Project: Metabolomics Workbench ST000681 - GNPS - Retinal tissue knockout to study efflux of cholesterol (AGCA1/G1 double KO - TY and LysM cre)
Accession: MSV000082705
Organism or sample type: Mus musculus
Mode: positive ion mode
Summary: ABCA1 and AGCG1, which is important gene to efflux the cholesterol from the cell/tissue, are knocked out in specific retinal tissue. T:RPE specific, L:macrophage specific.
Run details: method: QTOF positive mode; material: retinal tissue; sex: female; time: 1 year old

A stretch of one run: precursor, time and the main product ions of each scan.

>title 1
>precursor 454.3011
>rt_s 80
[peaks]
431.1763 [100.0];
448.3393 [75.1];
375.1133 [14.3];
223.0497 [10.6];
283.1750 [9.1];
279.1176 [6.2];
437.3448 [5.9];
133.0866 [4.9];
335.1807 [4.8];
271.2045 [4.0]
$$$$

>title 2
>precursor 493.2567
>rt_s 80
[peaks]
431.1721 [100.0];
448.3435 [57.3];
454.1727 [50.0];
493.2564 [25.5];
454.3792 [20.7];
283.1758 [16.9];
375.1150 [15.7];
437.3489 [13.1];
454.2973 [10.3];
319.0440 [4.4]
$$$$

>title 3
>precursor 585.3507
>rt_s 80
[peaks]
526.2905 [100.0];
385.2735 [86.1];
585.3579 [24.1];
431.1757 [20.0];
448.3432 [14.0];
454.1767 [13.2];
508.2798 [10.7];
493.2585 [8.6];
454.3695 [6.3];
526.3855 [4.6]
$$$$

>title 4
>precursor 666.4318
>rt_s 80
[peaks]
526.2933 [100.0];
666.4346 [83.5];
385.2729 [64.9];
585.3551 [45.7];
184.0724 [29.1];
585.2264 [20.3];
431.1755 [17.5];
448.3482 [10.8];
508.2829 [9.9];
454.1704 [9.2]
$$$$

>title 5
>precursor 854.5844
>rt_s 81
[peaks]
732.5482 [100.0];
854.5845 [16.7];
547.3328 [13.7];
666.4307 [3.8];
715.5286 [2.0]
$$$$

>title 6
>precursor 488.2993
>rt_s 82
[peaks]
400.3384 [100.0];
119.0850 [29.5];
358.3633 [25.2];
471.2745 [18.0];
415.2094 [15.6];
309.2075 [11.3];
488.3005 [11.0];
239.1469 [10.4];
393.3254 [9.5];
135.0782 [9.1]
$$$$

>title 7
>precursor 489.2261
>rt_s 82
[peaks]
400.3422 [100.0];
59.0630 [53.6];
489.2274 [45.8];
471.2772 [33.4];
415.2154 [32.1];
358.3652 [22.1];
119.0853 [14.8];
135.0793 [13.7];
393.3238 [12.3];
410.3418 [11.8]
$$$$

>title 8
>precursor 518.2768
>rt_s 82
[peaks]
496.3344 [100.0];
184.0733 [80.9];
400.3413 [19.1];
489.2300 [15.4];
415.2107 [8.6];
159.0660 [8.5];
88.1122 [8.1];
471.2682 [7.4];
488.3012 [5.9];
381.2953 [4.0]
$$$$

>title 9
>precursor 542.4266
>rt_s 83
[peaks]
496.3405 [100.0];
542.4223 [73.9];
184.0730 [59.4];
400.3470 [26.4];
381.3037 [20.9];
518.3252 [20.1];
525.4065 [15.6];
133.0854 [14.9];
471.2757 [13.8];
371.2308 [13.5]
$$$$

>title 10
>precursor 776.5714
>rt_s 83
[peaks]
688.5215 [100.0];
776.5734 [83.1];
503.3075 [21.3];
590.4267 [20.5];
591.3521 [10.6];
133.0852 [5.8];
573.4030 [5.5];
177.1118 [5.0];
546.3997 [2.8];
671.4979 [2.6]
$$$$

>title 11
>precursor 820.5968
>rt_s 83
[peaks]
776.5746 [100.0];
820.5990 [94.7];
688.5201 [63.4];
591.3600 [15.3];
590.4237 [12.7];
503.3065 [12.1];
635.3879 [8.0];
133.0851 [5.3];
177.1125 [4.7];
573.4028 [2.9]
$$$$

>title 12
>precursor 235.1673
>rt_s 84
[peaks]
235.1678 [100.0];
57.0730 [40.0];
135.0824 [25.2];
123.0478 [18.7];
179.1028 [18.7];
179.1097 [12.9];
59.0648 [3.7]
$$$$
